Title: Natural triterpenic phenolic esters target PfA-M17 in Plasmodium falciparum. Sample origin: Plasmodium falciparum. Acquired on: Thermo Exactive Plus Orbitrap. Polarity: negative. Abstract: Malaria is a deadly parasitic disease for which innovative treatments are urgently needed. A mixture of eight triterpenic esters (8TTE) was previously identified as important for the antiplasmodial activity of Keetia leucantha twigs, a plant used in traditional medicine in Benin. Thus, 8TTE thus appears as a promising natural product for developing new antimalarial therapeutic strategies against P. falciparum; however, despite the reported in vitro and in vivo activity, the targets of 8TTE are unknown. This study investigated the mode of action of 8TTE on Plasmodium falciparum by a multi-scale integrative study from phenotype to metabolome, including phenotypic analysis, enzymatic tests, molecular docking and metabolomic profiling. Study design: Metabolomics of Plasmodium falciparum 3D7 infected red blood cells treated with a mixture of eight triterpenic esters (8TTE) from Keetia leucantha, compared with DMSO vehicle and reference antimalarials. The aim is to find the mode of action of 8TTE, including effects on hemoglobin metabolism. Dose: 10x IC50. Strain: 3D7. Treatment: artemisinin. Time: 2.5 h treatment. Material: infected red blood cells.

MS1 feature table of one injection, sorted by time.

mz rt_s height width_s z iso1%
244.154 783 3.4e6 16 - -
202.108 783 2.6e6 10 1 9
280.131 783 6.9e5 16 1 14
390.133 783 6.6e5 5 1 17
258.206 783 4.2e6 21 1 15
145.086 783 3.7e6 17 1 9
256.191 783 1.5e6 16 - -
157.050 783 1.3e6 9 1 8
174.956 784 1.6e6 25 - -
262.128 784 1.3e6 24 1 13
117.055 784 2.0e6 17 - -
243.061 784 1.0e6 6 1 12
288.217 785 4.5e6 10 - -
161.045 786 4.8e5 8 - -
633.124 787 1.1e6 10 1 22
306.065 788 2.3e6 7 2 25
917.217 788 1.1e6 5 2 70
386.094 788 4.3e5 6 1 11
232.045 789 1.0e6 5 1 9
376.135 789 9.6e5 6 1 19
218.066 790 5.4e5 6 1 11
245.077 791 1.2e6 6 1 13
219.086 791 6.1e5 2 - -
554.121 792 7.4e5 6 1 20
189.076 793 4.4e5 9 - -
159.065 793 3.8e6 10 1 9
143.034 793 8.2e5 6 1 8
259.129 795 3.3e6 3 1 12
218.139 795 3.3e6 7 - -
246.061 795 8.0e5 5 1 9
402.284 795 4.4e5 14 - -
112.985 796 7.6e5 10 - -
360.047 796 6.0e5 6 1 10
314.232 796 4.1e5 27 - -
143.071 796 3.3e6 10 1 9
175.024 796 5.1e5 5 - -
376.042 798 4.5e5 5 - -
230.066 798 4.0e5 6 - -
187.097 799 1.1e6 6 1 11
291.216 799 4.5e5 15 - -
229.199 799 3.6e6 16 1 7
145.050 799 1.9e6 7 1 7
289.217 799 7.3e5 14 - -
228.051 799 5.1e5 5 - -
129.019 800 3.5e6 6 1 6
127.039 800 8.3e5 5 - -
275.087 800 7.8e5 5 - -
205.034 800 5.0e5 5 - -
154.087 800 7.0e5 24 - -
404.300 800 5.0e5 16 1 26
290.213 801 3.0e6 16 - -
172.097 801 1.5e6 31 - -
387.321 801 6.4e5 16 1 23
310.199 801 5.6e5 15 - -
173.081 802 4.6e6 15 - -
280.131 802 8.3e5 20 - -
219.086 802 7.5e5 27 - -
401.337 802 5.3e5 16 - -
364.081 802 4.9e5 5 - -
316.150 802 4.4e5 6 1 14
191.087 802 5.4e5 6 - -
473.133 803 4.4e5 6 1 20
265.082 804 1.1e6 5 1 14
147.029 804 4.5e5 6 - -
158.081 804 4.2e5 25 - -
273.094 805 5.4e5 7 - -
383.191 805 4.2e5 6 1 18
244.154 806 3.8e6 24 1 13
190.054 806 1.0e6 5 1 13
332.207 806 9.5e5 25 1 18
242.212 806 3.7e6 14 1 15
382.099 806 9.7e5 5 1 16
304.229 806 5.8e5 16 1 15
156.102 807 1.0e6 103 1 10
304.175 807 1.9e6 28 1 16
335.209 807 5.8e5 18 - -
274.165 808 2.2e6 29 - -
387.285 808 6.0e5 25 1 22
359.254 809 1.7e6 27 - -
302.196 809 7.3e5 28 - -
218.139 810 3.5e6 16 - -
288.180 810 7.8e5 65 - -
275.016 811 3.1e6 2 - -
402.009 811 2.4e6 6 1 10
216.050 811 4.7e5 5 - -
218.139 813 3.4e6 3 - -
205.034 813 9.5e5 10 1 9
141.055 813 8.9e5 8 1 8
386.032 814 6.5e5 5 1 12
292.175 814 4.7e5 13 - -
246.061 815 1.7e6 2 - -
115.003 815 8.6e5 5 - -
299.233 815 7.9e5 25 1 20
272.222 815 5.3e5 13 - -
175.097 815 4.6e5 9 - -
366.982 815 3.9e5 5 - -
230.175 815 4.1e6 20 1 13
286.165 815 4.4e5 20 - -
243.123 815 4.2e5 9 - -
191.014 816 6.2e5 10 - -
111.008 816 5.4e5 11 - -
155.071 816 4.2e5 28 - -
246.061 817 3.0e6 5 1 11
217.015 817 5.3e5 7 - -
604.067 818 2.6e6 5 1 22
587.027 818 5.9e5 4 1 18
399.008 818 4.1e5 5 - -
376.080 818 1.1e6 4 - -
131.071 819 1.9e6 6 1 8
368.998 819 1.4e6 3 1 9
138.970 819 7.2e5 2 - -
308.977 819 8.1e5 4 - -
514.951 820 4.3e6 3 1 8
274.980 820 4.2e6 3 1 5
741.009 820 2.7e6 3 1 18
202.035 820 8.5e5 2 - -
302.532 820 6.1e5 5 2 27
290.966 820 4.5e5 5 - -
690.914 821 1.0e6 3 1 10
782.035 821 6.2e5 4 1 23
916.972 821 5.3e5 3 - -
210.981 821 4.9e5 5 - -
202.035 822 1.8e6 4 1 11
200.952 822 1.5e6 3 - -
174.986 822 7.8e5 3 - -
350.907 822 1.6e6 3 - -
550.840 822 7.3e5 6 - -
350.904 822 6.8e5 3 - -
712.874 822 5.2e5 5 - -
713.836 822 4.6e5 6 - -
536.911 823 3.7e6 5 1 5
374.877 823 1.8e6 8 - -
159.065 823 1.4e6 3 - -
538.861 823 8.1e5 6 - -
726.803 823 5.6e5 6 - -
264.951 823 5.4e5 8 - -
831.997 823 4.0e5 6 - -
626.843 823 4.0e5 6 - -
966.790 823 1.8e6 5 1 14
739.390 823 1.1e6 9 1 16
186.935 823 8.6e5 7 - -
651.409 823 7.8e5 7 - -
214.968 823 5.0e5 10 - -
615.366 823 4.7e5 6 2 107
614.864 824 4.3e6 9 1 12
703.347 824 1.2e6 6 - -
943.384 824 1.1e6 5 1 16
855.402 824 8.8e5 6 - -
199.956 824 5.7e5 10 - -
275.016 825 3.3e6 6 1 8
827.372 825 1.5e6 7 - -
131.071 825 1.5e6 9 - -
915.353 825 1.1e6 8 1 22
534.868 825 8.5e5 9 - -
450.979 825 6.9e5 6 1 16
714.825 825 4.6e5 5 - -
450.880 825 4.2e5 8 - -
127.585 825 2.4e6 10 - -
200.952 825 2.1e6 9 - -
174.946 825 1.0e6 5 - -
791.329 825 1.0e6 7 1 11
174.925 825 9.6e5 6 - -
526.866 825 8.7e5 6 - -
174.987 825 8.2e5 10 - -
174.933 825 7.6e5 5 - -
189.076 825 6.6e5 7 - -
879.310 825 6.2e5 5 - -
174.975 825 4.9e5 7 - -
224.022 825 4.8e5 6 - -
175.287 825 4.0e5 6 - -
553.338 826 8.3e5 10 - -
641.320 826 7.0e5 8 - -
767.421 826 5.4e5 6 - -
729.301 826 4.8e5 6 - -
357.909 826 4.7e5 10 - -
358.905 826 2.0e6 10 - -
201.411 826 1.2e6 11 - -
174.967 826 1.1e6 7 - -
174.627 826 8.0e5 4 - -
810.437 826 5.6e5 6 - -
755.756 826 4.3e5 10 - -
174.939 827 1.9e6 3 - -
918.028 827 9.2e5 6 1 23
174.923 827 7.9e5 7 - -
174.964 827 6.8e5 9 - -
579.793 827 6.7e5 16 - -
350.871 827 5.9e5 3 - -
986.399 827 5.0e5 5 1 27
174.990 827 4.9e5 5 - -
350.738 827 4.0e5 6 - -
174.973 827 7.7e5 7 - -
898.418 827 6.4e5 5 1 23
174.981 827 5.4e5 3 - -
232.045 828 3.7e6 3 1 9
742.065 828 1.4e6 6 1 21
174.925 828 6.8e5 4 - -
209.057 828 4.8e5 7 - -
174.934 828 4.7e5 6 - -
268.131 828 1.3e6 6 1 11
174.892 828 1.2e6 6 - -
